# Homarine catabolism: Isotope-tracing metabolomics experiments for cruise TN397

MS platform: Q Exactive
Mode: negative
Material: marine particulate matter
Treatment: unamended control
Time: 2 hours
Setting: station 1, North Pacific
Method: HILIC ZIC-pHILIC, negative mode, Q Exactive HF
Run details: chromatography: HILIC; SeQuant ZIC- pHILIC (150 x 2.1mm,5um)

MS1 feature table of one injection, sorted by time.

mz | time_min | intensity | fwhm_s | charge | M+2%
133.0592 | 15.66 | 7.5e4 | 17 | - | -
196.9278 | 15.66 | 5.0e4 | 43 | - | -
176.0573 | 15.66 | 3.9e4 | 16 | - | -
144.9747 | 15.69 | 4.4e4 | 7 | - | -
147.0304 | 15.69 | 4.2e4 | 11 | - | -
175.0243 | 15.71 | 2.2e5 | 9 | - | -
135.0192 | 15.71 | 5.5e4 | 20 | - | -
125.0712 | 15.71 | 5.1e4 | 13 | - | -
127.0140 | 15.71 | 4.5e4 | 7 | - | -
204.0887 | 15.71 | 4.3e4 | 14 | - | -
97.0033 | 15.71 | 4.1e4 | 22 | - | -
283.6376 | 15.72 | 3.9e4 | 39 | - | -
210.9080 | 15.75 | 6.0e4 | 43 | - | -
225.0893 | 15.75 | 4.7e4 | 14 | - | -
205.1596 | 15.77 | 5.6e4 | 67 | - | -
96.9838 | 15.77 | 3.9e4 | 12 | - | -
252.9213 | 15.79 | 5.6e4 | 34 | - | -
179.0570 | 15.80 | 4.7e4 | 37 | - | -
183.0672 | 15.82 | 5.9e4 | 38 | - | -
209.0087 | 15.82 | 4.1e4 | 8 | - | -
194.9304 | 15.83 | 1.1e5 | 36 | - | -
193.0728 | 15.83 | 4.5e4 | 37 | - | -
117.0448 | 15.83 | 3.8e4 | 11 | - | -
61.0018 | 15.85 | 2.1e5 | 7 | - | -
111.0190 | 15.85 | 1.6e5 | 26 | - | -
203.0935 | 15.90 | 6.7e4 | 72 | - | -
176.0460 | 15.90 | 4.5e4 | 24 | - | -
61.0271 | 15.91 | 7.8e4 | 21 | - | -
99.0553 | 15.93 | 4.8e4 | 16 | - | -
238.8702 | 15.94 | 3.8e4 | 29 | - | -
240.8709 | 15.96 | 6.7e4 | 22 | - | -
133.9843 | 15.97 | 1.1e5 | 32 | - | -
102.9877 | 15.97 | 5.3e4 | 37 | - | -
132.0195 | 15.97 | 5.0e4 | 27 | - | -
157.0114 | 15.99 | 5.2e4 | 20 | - | -
237.8712 | 15.99 | 4.6e4 | 29 | - | -
172.0511 | 16.00 | 4.8e4 | 10 | - | -
199.1701 | 16.02 | 4.0e4 | 8 | - | -
61.0015 | 16.05 | 2.9e5 | 7 | - | -
135.0192 | 16.05 | 5.0e4 | 11 | - | -
117.0911 | 16.07 | 5.0e4 | 17 | - | -
228.0699 | 16.08 | 4.6e4 | 15 | - | -
151.0618 | 16.10 | 6.1e4 | 17 | - | -
230.1048 | 16.10 | 5.7e4 | 31 | - | -
158.0353 | 16.10 | 5.5e4 | 18 | - | -
84.0444 | 16.10 | 5.1e4 | 8 | - | -
176.0825 | 16.10 | 4.6e4 | 32 | - | -
94.0287 | 16.13 | 1.2e5 | 28 | - | -
179.0569 | 16.13 | 5.8e4 | 17 | - | -
196.0626 | 16.13 | 5.2e4 | 24 | - | -
148.0621 | 16.13 | 4.3e4 | 17 | - | -
225.0893 | 16.15 | 5.4e4 | 32 | - | -
132.9834 | 16.16 | 4.3e5 | 42 | - | -
199.1702 | 16.16 | 4.4e4 | 11 | - | -
165.0407 | 16.18 | 4.7e4 | 7 | - | -
143.0706 | 16.18 | 4.3e4 | 26 | - | -
237.1245 | 16.18 | 4.0e4 | 17 | - | -
180.0774 | 16.21 | 3.9e4 | 29 | - | -
211.0736 | 16.21 | 3.8e4 | 23 | - | -
61.0271 | 16.24 | 8.7e4 | 21 | - | -
157.0114 | 16.24 | 4.7e4 | 21 | - | -
211.9116 | 16.27 | 4.1e4 | 34 | - | -
61.0040 | 16.32 | 5.3e4 | 6 | - | -
151.0393 | 16.32 | 4.0e4 | 33 | - | -
84.0444 | 16.33 | 4.0e4 | 9 | - | -
200.0575 | 16.33 | 3.9e4 | 14 | - | -
122.0350 | 16.35 | 4.1e5 | 17 | 1 | -
61.1153 | 16.35 | 1.9e5 | 6 | - | -
135.0192 | 16.35 | 4.8e4 | 16 | - | -
119.0354 | 16.36 | 4.3e4 | 21 | - | -
137.0461 | 16.38 | 6.0e4 | 11 | - | -
143.1070 | 16.39 | 1.9e5 | 76 | - | -
214.0804 | 16.39 | 8.4e4 | 42 | - | -
148.0622 | 16.39 | 4.9e4 | 8 | - | -
99.0553 | 16.41 | 4.4e4 | 15 | - | -
137.0711 | 16.41 | 3.9e4 | 7 | - | -
91.0390 | 16.42 | 6.3e4 | 42 | - | -
96.0445 | 16.42 | 5.2e4 | 34 | - | -
61.0016 | 16.44 | 1.9e5 | 8 | - | -
133.9842 | 16.46 | 1.4e5 | 26 | - | -
252.9213 | 16.46 | 5.4e4 | 18 | - | -
228.0699 | 16.49 | 4.4e4 | 15 | - | -
208.9497 | 16.49 | 3.8e4 | 22 | - | -
144.0557 | 16.53 | 1.5e5 | 4 | - | -
99.0077 | 16.53 | 4.4e4 | 10 | - | -
131.0436 | 16.53 | 4.3e4 | 14 | - | -
89.9798 | 16.53 | 4.0e4 | 9 | - | -
93.0192 | 16.53 | 3.8e4 | 6 | - | -
172.9574 | 16.55 | 4.0e4 | 9 | - | -
215.0097 | 16.55 | 4.0e4 | 9 | - | -
158.0353 | 16.56 | 6.5e4 | 23 | - | -
112.0506 | 16.56 | 5.0e4 | 8 | - | -
111.0190 | 16.58 | 2.6e5 | 21 | - | -
94.0287 | 16.58 | 2.2e5 | 39 | - | -
146.0716 | 16.58 | 1.9e5 | 21 | - | -
104.0244 | 16.58 | 1.9e5 | 4 | - | -
117.0199 | 16.58 | 1.8e5 | 8 | - | -
161.0826 | 16.58 | 1.6e5 | 7 | - | -
140.9648 | 16.58 | 1.2e5 | 62 | - | -
155.0356 | 16.58 | 1.0e5 | 12 | - | -
